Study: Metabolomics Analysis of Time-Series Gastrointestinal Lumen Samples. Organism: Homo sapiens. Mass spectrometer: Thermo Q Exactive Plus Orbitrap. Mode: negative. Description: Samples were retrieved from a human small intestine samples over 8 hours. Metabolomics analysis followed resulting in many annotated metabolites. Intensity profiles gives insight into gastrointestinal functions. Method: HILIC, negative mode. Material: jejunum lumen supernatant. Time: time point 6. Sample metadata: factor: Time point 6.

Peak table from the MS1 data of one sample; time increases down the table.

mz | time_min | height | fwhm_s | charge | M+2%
78.957 | 9.61 | 1.9e5 | 2 | - | -
112.984 | 9.61 | 3.4e5 | 2 | - | -
75.007 | 9.61 | 2.2e5 | 16 | - | -
261.072 | 9.62 | 9.9e4 | 5 | 1 | -
296.098 | 9.62 | 8.8e4 | 3 | 1 | -
289.114 | 9.62 | 8.2e4 | 2 | - | -
241.011 | 9.63 | 1.1e5 | 2 | - | -
549.166 | 9.64 | 4.3e5 | 3 | 1 | 6
539.137 | 9.64 | 7.7e4 | 2 | 1 | 37
503.160 | 9.64 | 7.2e4 | 3 | 1 | -
115.002 | 9.64 | 2.0e5 | 1 | - | -
78.957 | 9.65 | 1.7e5 | 1 | - | -
153.147 | 9.65 | 1.6e5 | 1 | - | -
112.984 | 9.65 | 3.8e5 | 2 | - | -
245.088 | 9.66 | 1.2e5 | 2 | - | -
129.018 | 9.66 | 1.1e5 | 32 | - | -
153.147 | 9.66 | 3.2e5 | 1 | 1 | -
149.044 | 9.66 | 2.9e5 | 9 | - | -
89.023 | 9.67 | 5.0e5 | 15 | - | -
96.968 | 9.67 | 4.0e5 | 3 | - | -
154.061 | 9.67 | 3.9e5 | 4 | - | -
75.007 | 9.67 | 2.5e5 | 10 | - | -
91.058 | 9.67 | 1.7e5 | 4 | - | -
105.018 | 9.67 | 9.1e4 | 3 | - | -
332.031 | 9.67 | 7.5e4 | 3 | - | -
213.084 | 9.67 | 1.1e5 | 3 | - | -
115.002 | 9.68 | 2.3e5 | 2 | - | -
209.065 | 9.69 | 2.2e5 | 25 | - | -
78.957 | 9.69 | 1.6e5 | 14 | - | -
147.028 | 9.69 | 2.8e5 | 15 | - | -
225.098 | 9.69 | 8.3e4 | 2 | - | -
548.230 | 9.69 | 7.6e4 | 2 | 1 | -
237.061 | 9.70 | 1.8e5 | 35 | - | -
293.098 | 9.70 | 7.1e4 | 20 | - | -
601.137 | 9.70 | 7.5e4 | 3 | 1 | -
539.137 | 9.71 | 3.6e5 | 3 | 1 | 32
503.160 | 9.71 | 2.3e5 | 3 | 1 | 6
669.208 | 9.71 | 1.7e5 | 2 | 1 | 4
639.193 | 9.71 | 1.3e5 | 3 | 1 | -
695.223 | 9.71 | 1.7e5 | 3 | 1 | -
617.153 | 9.71 | 9.9e4 | 3 | 1 | -
258.038 | 9.72 | 3.1e5 | 2 | - | -
133.094 | 9.72 | 2.1e5 | 3 | 1 | -
244.141 | 9.73 | 7.4e4 | 3 | - | -
112.984 | 9.75 | 4.4e5 | 6 | - | -
260.088 | 9.75 | 8.8e4 | 3 | 1 | -
65.013 | 9.75 | 9.8e4 | 23 | - | -
112.984 | 9.76 | 4.7e5 | 1 | - | -
278.098 | 9.76 | 2.2e5 | 2 | 1 | -
134.016 | 9.76 | 2.0e5 | 2 | - | -
282.120 | 9.77 | 1.6e5 | 3 | 1 | -
115.002 | 9.77 | 3.2e5 | 5 | - | -
96.968 | 9.77 | 2.9e5 | 2 | - | -
216.134 | 9.77 | 7.8e4 | 3 | 1 | -
201.050 | 9.78 | 9.7e4 | 2 | - | -
112.984 | 9.79 | 4.6e5 | 4 | - | -
96.968 | 9.80 | 2.8e5 | 6 | - | -
284.124 | 9.82 | 1.5e5 | 2 | 1 | -
341.108 | 9.82 | 5.0e5 | 2 | 1 | -
377.084 | 9.82 | 3.7e5 | 2 | 1 | 35
477.145 | 9.82 | 2.4e5 | 2 | 1 | -
132.866 | 9.82 | 2.0e5 | 5 | - | -
455.101 | 9.82 | 1.5e5 | 2 | 1 | -
507.155 | 9.82 | 1.5e5 | 2 | 1 | -
246.145 | 9.83 | 7.3e4 | 4 | - | -
230.125 | 9.84 | 8.2e4 | 3 | - | -
112.984 | 9.85 | 4.5e5 | 1 | - | -
102.932 | 9.85 | 1.3e5 | 5 | - | -
146.922 | 9.85 | 2.6e5 | 5 | - | -
325.077 | 9.85 | 9.4e4 | 3 | 1 | -
90.932 | 9.85 | 1.1e5 | 5 | - | -
148.917 | 9.85 | 1.0e5 | 5 | - | -
192.927 | 9.86 | 2.1e5 | 5 | 1 | 40
228.061 | 9.86 | 1.2e5 | 2 | 1 | -
226.995 | 9.86 | 7.3e4 | 9 | - | -
246.072 | 9.86 | 1.3e5 | 2 | 1 | -
115.002 | 9.86 | 2.6e5 | 1 | - | -
399.045 | 9.87 | 9.3e4 | 1 | - | -
135.047 | 9.87 | 6.2e5 | 1 | - | -
135.047 | 9.88 | 6.2e5 | 1 | - | -
405.100 | 9.88 | 1.6e5 | 4 | - | -
355.087 | 9.88 | 1.0e5 | 3 | - | -
112.984 | 9.89 | 4.3e5 | 3 | - | -
161.044 | 9.89 | 3.0e5 | 14 | - | -
132.866 | 9.89 | 2.2e5 | 5 | - | -
202.118 | 9.89 | 1.3e5 | 3 | 1 | -
101.023 | 9.90 | 1.3e5 | 2 | - | -
135.047 | 9.91 | 5.3e5 | 1 | - | -
274.140 | 9.91 | 1.0e5 | 5 | 1 | -
401.045 | 9.91 | 1.7e5 | 2 | 1 | -
331.983 | 9.91 | 1.5e5 | 11 | - | -
83.264 | 9.91 | 1.0e5 | 2 | - | -
667.124 | 9.91 | 8.3e4 | 2 | - | -
111.007 | 9.92 | 1.0e5 | 6 | - | -
115.002 | 9.93 | 5.6e5 | 4 | - | -
327.092 | 9.93 | 1.9e5 | 12 | - | -
288.130 | 9.93 | 2.2e5 | 4 | 1 | -
260.124 | 9.93 | 1.1e5 | 5 | - | -
135.047 | 9.94 | 5.0e5 | 4 | - | -
89.023 | 9.94 | 4.3e5 | 10 | - | -
112.984 | 9.94 | 4.2e5 | 3 | - | -
96.968 | 9.95 | 2.1e5 | 4 | - | -
357.103 | 9.96 | 4.9e5 | 2 | 1 | 3
134.016 | 9.96 | 3.2e5 | 1 | - | -
349.074 | 9.96 | 7.4e4 | 7 | 1 | -
112.984 | 9.96 | 4.6e5 | 1 | - | -
405.100 | 9.96 | 1.5e5 | 7 | - | -
232.129 | 9.96 | 1.0e5 | 3 | 1 | -
78.957 | 9.98 | 8.9e4 | 27 | - | -
96.968 | 9.98 | 2.0e5 | 1 | - | -
135.047 | 9.98 | 4.5e5 | 5 | - | -
259.043 | 9.98 | 1.9e5 | 7 | - | -
503.160 | 9.98 | 9.0e4 | 4 | - | -
115.002 | 10.00 | 5.9e5 | 2 | - | -
112.984 | 10.00 | 4.0e5 | 2 | - | -
96.968 | 10.00 | 2.0e5 | 2 | - | -
191.047 | 10.01 | 7.2e4 | 3 | - | -
112.984 | 10.01 | 3.8e5 | 1 | - | -
389.033 | 10.01 | 1.8e5 | 4 | 1 | -
549.166 | 10.01 | 1.1e5 | 2 | 1 | -
87.007 | 10.02 | 1.3e5 | 26 | - | -
243.041 | 10.03 | 2.8e5 | 3 | - | -
195.050 | 10.03 | 2.2e5 | 28 | - | -
101.023 | 10.03 | 1.3e5 | 4 | - | -
112.984 | 10.03 | 3.9e5 | 4 | - | -
134.016 | 10.04 | 5.3e5 | 8 | - | -
71.012 | 10.04 | 1.2e5 | 14 | - | -
98.954 | 10.06 | 4.7e5 | 2 | - | -
289.023 | 10.06 | 3.1e5 | 2 | 1 | -
196.922 | 10.06 | 2.7e5 | 1 | - | -
304.981 | 10.06 | 2.6e5 | 2 | 1 | -
207.013 | 10.06 | 1.4e5 | 3 | - | -
336.858 | 10.06 | 1.0e5 | 2 | - | -
237.887 | 10.06 | 9.6e4 | 2 | - | -
288.986 | 10.06 | 9.4e4 | 2 | - | -
98.963 | 10.06 | 9.2e4 | 2 | - | -
97.958 | 10.06 | 7.8e4 | 2 | - | -
335.028 | 10.06 | 7.3e4 | 2 | - | -
89.023 | 10.06 | 4.4e5 | 20 | 1 | -
101.023 | 10.06 | 1.2e5 | 4 | - | -
192.022 | 10.07 | 2.0e5 | 4 | 1 | -
135.017 | 10.07 | 1.3e5 | 12 | - | -
209.029 | 10.07 | 9.5e4 | 7 | - | -
405.117 | 10.07 | 7.9e4 | 3 | 1 | -
111.007 | 10.08 | 1.6e5 | 2 | - | -
307.150 | 10.08 | 5.9e5 | 5 | 1 | 2
135.047 | 10.08 | 2.8e5 | 2 | - | -
114.987 | 10.10 | 1.7e5 | 1 | - | -
161.044 | 10.10 | 2.6e5 | 8 | - | -
226.995 | 10.10 | 8.2e4 | 20 | - | -
701.190 | 10.10 | 2.1e5 | 2 | 1 | 31
711.219 | 10.10 | 1.8e5 | 2 | 1 | 9
665.213 | 10.10 | 1.4e5 | 2 | 1 | 10
322.940 | 10.11 | 9.0e4 | 4 | - | -
114.987 | 10.11 | 4.2e5 | 2 | 1 | 15
61.987 | 10.11 | 1.1e5 | 4 | - | -
116.927 | 10.12 | 1.4e5 | 3 | - | -
386.938 | 10.12 | 1.3e5 | 3 | 1 | 45
305.036 | 10.12 | 1.1e5 | 10 | - | -
262.929 | 10.12 | 9.7e4 | 3 | 1 | 63
246.959 | 10.12 | 7.8e4 | 5 | 1 | 30
373.010 | 10.12 | 7.8e4 | 4 | 1 | 26
226.965 | 10.13 | 1.5e5 | 11 | - | -
148.948 | 10.13 | 7.4e4 | 5 | 1 | 45
132.866 | 10.13 | 2.0e5 | 4 | - | -
126.879 | 10.13 | 1.2e5 | 6 | - | -
172.866 | 10.13 | 9.0e4 | 7 | - | -
128.876 | 10.13 | 7.6e4 | 7 | - | -
170.869 | 10.14 | 1.2e5 | 8 | - | -
132.866 | 10.16 | 2.1e5 | 2 | - | -
101.023 | 10.17 | 1.2e5 | 4 | - | -
116.927 | 10.17 | 1.1e5 | 4 | - | -
96.968 | 10.17 | 1.3e5 | 2 | - | -
101.023 | 10.19 | 1.1e5 | 1 | 1 | -
134.016 | 10.19 | 8.7e4 | 2 | - | -
160.840 | 10.20 | 2.4e5 | 6 | - | -
75.007 | 10.21 | 1.2e5 | 1 | - | -
101.023 | 10.21 | 1.1e5 | 2 | - | -
115.002 | 10.22 | 1.8e5 | 4 | - | -
61.987 | 10.22 | 7.1e4 | 4 | - | -
112.984 | 10.24 | 4.0e5 | 7 | - | -
135.047 | 10.26 | 1.9e5 | 11 | - | -
116.927 | 10.26 | 9.2e4 | 3 | - | -
101.023 | 10.28 | 1.1e5 | 9 | - | -
161.044 | 10.28 | 2.5e5 | 8 | - | -
115.002 | 10.28 | 2.2e5 | 2 | - | -
96.959 | 10.29 | 1.8e5 | 3 | - | -
369.066 | 10.30 | 2.8e5 | 3 | 1 | -
134.016 | 10.30 | 1.7e5 | 9 | - | -
112.984 | 10.30 | 4.0e5 | 3 | - | -
115.002 | 10.31 | 2.8e5 | 4 | - | -
96.959 | 10.31 | 1.6e5 | 1 | - | -
383.118 | 10.33 | 3.0e5 | 11 | 1 | -
405.100 | 10.35 | 1.8e5 | 12 | - | -
112.984 | 10.35 | 4.3e5 | 2 | - | -
129.018 | 10.37 | 7.6e4 | 19 | - | -
195.050 | 10.37 | 5.1e5 | 14 | 1 | 2
102.947 | 10.37 | 1.0e5 | 18 | - | -
75.007 | 10.37 | 1.3e5 | 16 | - | -
132.866 | 10.39 | 3.1e5 | 3 | - | -
96.959 | 10.39 | 1.4e5 | 4 | - | -
161.044 | 10.39 | 2.6e5 | 7 | - | -
316.928 | 10.39 | 8.3e4 | 14 | 1 | 68
112.984 | 10.40 | 4.0e5 | 4 | - | -
89.023 | 10.40 | 3.3e5 | 3 | - | -
160.841 | 10.41 | 3.2e5 | 7 | - | -
101.023 | 10.41 | 1.1e5 | 2 | - | -
249.014 | 10.41 | 7.3e4 | 26 | - | -
132.866 | 10.43 | 2.7e5 | 1 | - | -
259.043 | 10.43 | 2.4e5 | 37 | 1 | -
146.960 | 10.43 | 1.7e5 | 2 | - | -
112.984 | 10.44 | 4.0e5 | 2 | - | -
89.023 | 10.44 | 3.0e5 | 5 | - | -
126.880 | 10.45 | 1.5e5 | 1 | - | -
321.013 | 10.45 | 9.7e4 | 23 | - | -
372.900 | 10.45 | 1.0e5 | 22 | - | -
288.936 | 10.46 | 7.7e4 | 10 | - | -
304.913 | 10.46 | 4.8e5 | 18 | 1 | -
434.871 | 10.46 | 1.0e5 | 11 | 1 | -
126.880 | 10.47 | 1.6e5 | 1 | - | -
242.943 | 10.47 | 1.6e5 | 60 | 1 | -
146.960 | 10.47 | 2.5e5 | 3 | - | -
178.948 | 10.47 | 1.2e5 | 25 | - | -
216.966 | 10.47 | 8.0e4 | 28 | - | -
135.029 | 10.48 | 2.2e5 | 2 | - | -
135.047 | 10.48 | 8.9e4 | 38 | - | -
176.959 | 10.49 | 7.6e4 | 23 | - | -
89.023 | 10.51 | 3.0e5 | 2 | - | -
112.984 | 10.51 | 4.2e5 | 2 | - | -
146.960 | 10.51 | 2.3e5 | 14 | - | -
75.007 | 10.52 | 1.2e5 | 3 | - | -
89.023 | 10.53 | 3.1e5 | 8 | - | -
158.977 | 10.54 | 2.0e5 | 5 | - | -
128.876 | 10.55 | 1.3e5 | 9 | - | -
101.023 | 10.55 | 1.0e5 | 2 | - | -
112.984 | 10.56 | 4.1e5 | 3 | - | -
132.866 | 10.56 | 3.1e5 | 9 | - | -
160.841 | 10.56 | 2.8e5 | 5 | - | -
161.044 | 10.56 | 2.5e5 | 6 | - | -
126.880 | 10.56 | 1.8e5 | 1 | - | -
112.984 | 10.58 | 4.0e5 | 2 | - | -
102.947 | 10.58 | 1.5e5 | 1 | - | -
136.908 | 10.58 | 8.9e4 | 11 | - | -
101.023 | 10.59 | 1.0e5 | 2 | - | -
75.007 | 10.60 | 1.1e5 | 2 | - | -
135.028 | 10.61 | 1.9e5 | 1 | - | -
161.044 | 10.61 | 2.5e5 | 3 | - | -
126.879 | 10.62 | 2.2e5 | 5 | - | -
101.023 | 10.62 | 7.8e4 | 2 | 1 | -
158.977 | 10.62 | 1.6e5 | 12 | - | -
75.007 | 10.62 | 1.1e5 | 1 | - | -
112.984 | 10.63 | 4.2e5 | 2 | - | -
135.028 | 10.63 | 1.7e5 | 1 | - | -
102.947 | 10.64 | 1.6e5 | 4 | - | -
160.841 | 10.64 | 3.1e5 | 6 | - | -
112.984 | 10.65 | 4.2e5 | 3 | - | -
132.866 | 10.65 | 3.1e5 | 6 | - | -
112.984 | 10.68 | 4.1e5 | 1 | - | -
102.947 | 10.68 | 1.7e5 | 2 | - | -
101.023 | 10.70 | 1.0e5 | 7 | - | -
160.841 | 10.71 | 3.8e5 | 3 | - | -
128.876 | 10.71 | 1.4e5 | 19 | - | -
102.947 | 10.73 | 1.8e5 | 3 | - | -
75.007 | 10.74 | 1.1e5 | 3 | - | -
136.908 | 10.74 | 9.2e4 | 7 | - | -
89.023 | 10.75 | 3.0e5 | 10 | - | -
132.866 | 10.75 | 3.0e5 | 3 | - | -
112.984 | 10.76 | 4.2e5 | 3 | - | -
132.866 | 10.77 | 3.5e5 | 2 | - | -
102.947 | 10.77 | 1.9e5 | 3 | - | -
320.885 | 10.77 | 1.7e5 | 80 | - | -
135.028 | 10.77 | 1.5e5 | 6 | - | -
160.841 | 10.78 | 4.3e5 | 3 | - | -
161.044 | 10.78 | 2.3e5 | 19 | - | -
75.007 | 10.80 | 1.0e5 | 1 | - | -
102.947 | 10.83 | 1.9e5 | 2 | - | -
160.841 | 10.83 | 4.5e5 | 3 | 1 | -
112.984 | 10.83 | 4.4e5 | 3 | - | -
132.866 | 10.83 | 3.5e5 | 3 | - | -
126.879 | 10.83 | 2.2e5 | 14 | - | -
172.866 | 10.83 | 1.7e5 | 160 | - | -
96.968 | 10.83 | 1.1e5 | 33 | - | -
133.013 | 10.84 | 6.3e5 | 1 | 1 | -
112.984 | 10.86 | 4.1e5 | 1 | - | -
89.023 | 10.87 | 3.1e5 | 4 | - | -
112.984 | 10.88 | 4.1e5 | 1 | - | -
160.841 | 10.88 | 4.0e5 | 3 | - | -
132.866 | 10.88 | 3.1e5 | 1 | - | -
102.947 | 10.88 | 1.9e5 | 1 | - | -
89.023 | 10.88 | 2.8e5 | 1 | - | -
135.028 | 10.89 | 1.4e5 | 7 | - | -
112.984 | 10.90 | 4.2e5 | 1 | - | -
75.007 | 10.90 | 9.5e4 | 1 | - | -
160.841 | 10.92 | 4.1e5 | 3 | - | -
102.947 | 10.93 | 2.0e5 | 3 | - | -
75.007 | 10.93 | 1.1e5 | 1 | - | -
112.984 | 10.93 | 4.3e5 | 1 | - | -
126.880 | 10.94 | 1.5e5 | 1 | - | -
89.023 | 10.96 | 3.1e5 | 3 | - | -
160.841 | 10.97 | 3.8e5 | 2 | - | -
132.866 | 10.97 | 3.0e5 | 3 | - | -
102.947 | 10.98 | 2.2e5 | 3 | - | -
160.841 | 10.99 | 3.9e5 | 1 | - | -
132.866 | 10.99 | 3.0e5 | 1 | - | -
209.029 | 10.99 | 1.2e5 | 90 | - | -
75.007 | 10.99 | 1.0e5 | 3 | - | -
133.013 | 11.01 | 6.2e5 | 3 | 1 | -
75.007 | 11.02 | 1.1e5 | 1 | - | -
132.866 | 11.02 | 3.0e5 | 3 | - | -
135.028 | 11.02 | 1.1e5 | 24 | - | -
112.984 | 11.04 | 4.2e5 | 3 | - | -
132.866 | 11.04 | 2.7e5 | 1 | - | -
89.023 | 11.04 | 2.6e5 | 3 | - | -
75.007 | 11.04 | 1.0e5 | 1 | - | -
101.023 | 11.04 | 9.8e4 | 4 | - | -
102.947 | 11.05 | 2.1e5 | 1 | - | -
133.013 | 11.06 | 5.7e5 | 2 | - | -
132.866 | 11.06 | 3.0e5 | 2 | - | -
102.947 | 11.06 | 2.1e5 | 2 | - | -
75.007 | 11.06 | 1.0e5 | 1 | - | -
112.984 | 11.07 | 4.3e5 | 2 | - | -
116.024 | 11.08 | 7.3e4 | 22 | - | -
75.007 | 11.09 | 9.5e4 | 3 | - | -
89.023 | 11.10 | 3.0e5 | 4 | - | -
102.947 | 11.10 | 2.1e5 | 1 | - | -
160.841 | 11.10 | 5.8e5 | 7 | - | -
132.866 | 11.10 | 3.3e5 | 4 | - | -
101.023 | 11.12 | 9.6e4 | 2 | - | -
133.013 | 11.13 | 5.0e5 | 3 | - | -
112.984 | 11.13 | 4.1e5 | 2 | - | -
75.007 | 11.13 | 1.1e5 | 1 | - | -
160.841 | 11.15 | 5.7e5 | 3 | - | -
102.947 | 11.16 | 2.3e5 | 3 | - | -
152.977 | 11.16 | 7.9e4 | 2 | - | -
75.007 | 11.17 | 1.0e5 | 5 | - | -
133.013 | 11.18 | 4.8e5 | 2 | 1 | -
128.877 | 11.18 | 1.1e5 | 2 | - | -
132.866 | 11.19 | 3.2e5 | 2 | - | -
87.007 | 11.19 | 8.5e4 | 15 | - | -
101.023 | 11.19 | 9.5e4 | 13 | 1 | -
152.977 | 11.20 | 9.0e4 | 3 | - | -
132.866 | 11.20 | 3.8e5 | 3 | - | -
353.072 | 11.20 | 7.5e4 | 52 | - | -
133.013 | 11.21 | 4.7e5 | 4 | - | -
154.973 | 11.21 | 1.3e5 | 17 | - | -
89.023 | 11.21 | 2.9e5 | 3 | - | -
112.984 | 11.21 | 4.4e5 | 6 | - | -
146.960 | 11.21 | 8.1e4 | 20 | - | -
75.007 | 11.24 | 9.4e4 | 1 | - | -
154.973 | 11.24 | 1.3e5 | 2 | - | -
152.977 | 11.24 | 9.3e4 | 2 | - | -
112.984 | 11.26 | 4.3e5 | 1 | - | -
132.866 | 11.26 | 3.7e5 | 1 | - | -
102.947 | 11.26 | 2.4e5 | 7 | - | -
87.007 | 11.26 | 8.4e4 | 3 | - | -
170.832 | 11.26 | 2.8e5 | 68 | 1 | -
168.835 | 11.26 | 2.0e5 | 56 | - | -
154.973 | 11.26 | 1.4e5 | 1 | - | -
96.968 | 11.27 | 1.1e5 | 4 | - | -
75.007 | 11.27 | 9.6e4 | 3 | - | -
112.984 | 11.29 | 4.4e5 | 2 | - | -
102.947 | 11.29 | 2.3e5 | 2 | - | -
133.013 | 11.30 | 4.2e5 | 1 | - | -
161.044 | 11.31 | 2.3e5 | 19 | - | -
75.007 | 11.31 | 9.9e4 | 3 | - | -
152.977 | 11.31 | 1.1e5 | 3 | - | -
112.984 | 11.32 | 4.3e5 | 2 | - | -
102.947 | 11.33 | 2.4e5 | 2 | - | -
75.007 | 11.35 | 9.6e4 | 2 | - | -
133.013 | 11.35 | 4.2e5 | 4 | 1 | -
102.947 | 11.35 | 2.4e5 | 1 | - | -
132.866 | 11.36 | 3.9e5 | 4 | - | -
170.869 | 11.36 | 2.6e5 | 164 | - | -
172.829 | 11.36 | 1.5e5 | 67 | - | -
112.984 | 11.37 | 4.3e5 | 3 | - | -
89.023 | 11.38 | 2.8e5 | 2 | - | -
75.007 | 11.38 | 9.5e4 | 2 | - | -
102.947 | 11.38 | 2.4e5 | 2 | - | -
154.973 | 11.38 | 2.1e5 | 7 | - | -
152.977 | 11.38 | 1.4e5 | 4 | - | -
87.007 | 11.40 | 8.0e4 | 3 | - | -
102.947 | 11.40 | 2.3e5 | 1 | - | -
133.013 | 11.41 | 3.8e5 | 2 | - | -
112.984 | 11.41 | 4.2e5 | 2 | - | -
132.866 | 11.41 | 3.6e5 | 2 | - | -
89.023 | 11.41 | 2.8e5 | 2 | - | -
102.947 | 11.41 | 2.4e5 | 1 | - | -
75.007 | 11.41 | 1.0e5 | 4 | - | -
154.973 | 11.42 | 2.2e5 | 2 | - | -
112.984 | 11.44 | 4.3e5 | 4 | - | -
133.013 | 11.44 | 3.6e5 | 2 | - | -
154.973 | 11.44 | 2.3e5 | 1 | - | -
136.908 | 11.45 | 9.6e4 | 65 | - | -
132.866 | 11.47 | 4.0e5 | 5 | - | -
154.973 | 11.47 | 2.5e5 | 3 | - | -
102.947 | 11.47 | 2.5e5 | 3 | - | -
152.977 | 11.47 | 1.7e5 | 5 | - | -
101.023 | 11.47 | 9.1e4 | 5 | - | -
133.013 | 11.47 | 3.6e5 | 3 | 1 | -
161.044 | 11.47 | 2.4e5 | 11 | - | -
